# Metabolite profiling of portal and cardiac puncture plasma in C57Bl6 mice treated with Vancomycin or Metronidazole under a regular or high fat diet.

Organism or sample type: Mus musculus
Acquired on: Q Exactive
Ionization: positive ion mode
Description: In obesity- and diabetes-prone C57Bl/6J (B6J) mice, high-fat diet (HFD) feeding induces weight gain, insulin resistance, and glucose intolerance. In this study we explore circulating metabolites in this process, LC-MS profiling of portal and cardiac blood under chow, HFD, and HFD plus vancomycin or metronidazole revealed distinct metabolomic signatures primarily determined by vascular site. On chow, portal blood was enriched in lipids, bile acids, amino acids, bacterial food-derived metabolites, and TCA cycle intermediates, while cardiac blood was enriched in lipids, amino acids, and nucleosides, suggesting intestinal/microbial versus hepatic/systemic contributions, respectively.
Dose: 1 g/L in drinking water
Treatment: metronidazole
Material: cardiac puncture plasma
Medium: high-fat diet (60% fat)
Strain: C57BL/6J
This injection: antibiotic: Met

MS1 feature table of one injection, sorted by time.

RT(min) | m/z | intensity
7.77 | 180.002 | 1.2e6
7.77 | 144.981 | 2.5e5
7.78 | 102.127 | 2.6e6
7.78 | 566.317 | 2.2e6
7.78 | 104.070 | 6.1e5
7.78 | 102.054 | 1.1e6
7.78 | 130.049 | 9.5e5
7.78 | 628.294 | 5.7e5
7.78 | 207.997 | 3.2e5
7.78 | 158.921 | 2.6e5
7.78 | 100.075 | 1.9e5
7.78 | 80.024 | 1.9e5
7.79 | 548.308 | 1.7e6
7.79 | 164.028 | 2.9e5
7.79 | 130.586 | 1.9e5
7.79 | 532.277 | 2.6e5
7.80 | 532.334 | 3.7e5
7.80 | 612.319 | 2.1e5
7.80 | 146.979 | 2.0e5
7.80 | 580.275 | 1.9e5
7.80 | 282.117 | 2.6e5
7.80 | 376.205 | 2.0e5
7.80 | 242.924 | 1.8e5
7.81 | 150.112 | 4.3e5
7.81 | 139.122 | 1.7e5
7.81 | 626.277 | 6.6e5
7.81 | 181.961 | 3.6e5
7.82 | 130.086 | 4.1e5
7.82 | 610.304 | 3.0e5
7.83 | 536.291 | 1.5e6
7.83 | 246.168 | 1.3e6
7.83 | 165.987 | 6.1e5
7.83 | 502.321 | 2.8e5
7.83 | 508.337 | 8.7e5
7.84 | 150.013 | 3.4e5
7.84 | 135.101 | 2.4e5
7.84 | 510.389 | 4.5e5
7.84 | 130.082 | 2.9e5
7.84 | 423.272 | 2.2e5
7.84 | 318.189 | 1.9e5
7.85 | 88.039 | 3.5e5
7.85 | 599.435 | 2.2e5
7.85 | 478.326 | 7.4e5
7.85 | 465.283 | 4.2e5
7.85 | 777.979 | 2.4e5
7.85 | 765.980 | 2.5e5
7.85 | 160.013 | 2.0e5
7.86 | 124.082 | 9.3e5
7.86 | 537.295 | 4.9e5
7.86 | 107.053 | 2.3e5
7.86 | 124.333 | 1.9e5
7.86 | 502.328 | 3.9e5
7.86 | 479.326 | 2.1e5
7.87 | 540.362 | 7.1e5
7.87 | 602.279 | 5.6e5
7.88 | 465.784 | 2.0e5
7.88 | 245.148 | 2.0e5
7.88 | 509.376 | 4.4e5
7.88 | 540.302 | 2.0e5
7.88 | 478.311 | 1.8e5
7.89 | 586.305 | 6.7e5
7.89 | 146.979 | 2.0e5
7.89 | 508.373 | 1.4e6
7.89 | 556.276 | 2.0e5
7.90 | 120.101 | 1.5e6
7.90 | 523.357 | 1.8e5
7.91 | 90.976 | 4.8e5
7.92 | 482.321 | 2.0e6
7.93 | 144.981 | 5.7e5
7.93 | 189.051 | 1.8e5
7.93 | 134.018 | 2.0e6
7.94 | 532.277 | 1.9e6
7.94 | 516.303 | 1.4e6
7.94 | 140.999 | 3.0e5
7.94 | 421.256 | 2.2e5
7.94 | 584.289 | 1.8e5
7.94 | 520.278 | 5.7e5
7.94 | 627.330 | 2.5e5
7.94 | 645.320 | 2.1e5
7.95 | 629.346 | 6.0e5
7.95 | 504.303 | 4.6e5
7.95 | 562.323 | 3.4e5
7.95 | 492.306 | 2.9e5
7.95 | 329.007 | 4.3e5
7.95 | 535.092 | 1.8e5
7.96 | 372.049 | 4.8e5
7.96 | 546.350 | 4.0e5
7.96 | 578.133 | 1.9e5
7.96 | 646.119 | 1.8e5
7.96 | 572.326 | 1.7e5
7.96 | 520.314 | 1.0e6
7.96 | 313.033 | 5.7e5
7.96 | 165.966 | 5.5e5
7.96 | 653.346 | 1.8e5
7.96 | 786.593 | 1.8e5
7.97 | 504.339 | 1.5e6
7.97 | 149.992 | 1.5e6
7.97 | 356.075 | 1.4e6
7.97 | 245.047 | 4.8e5
7.97 | 615.367 | 4.6e5
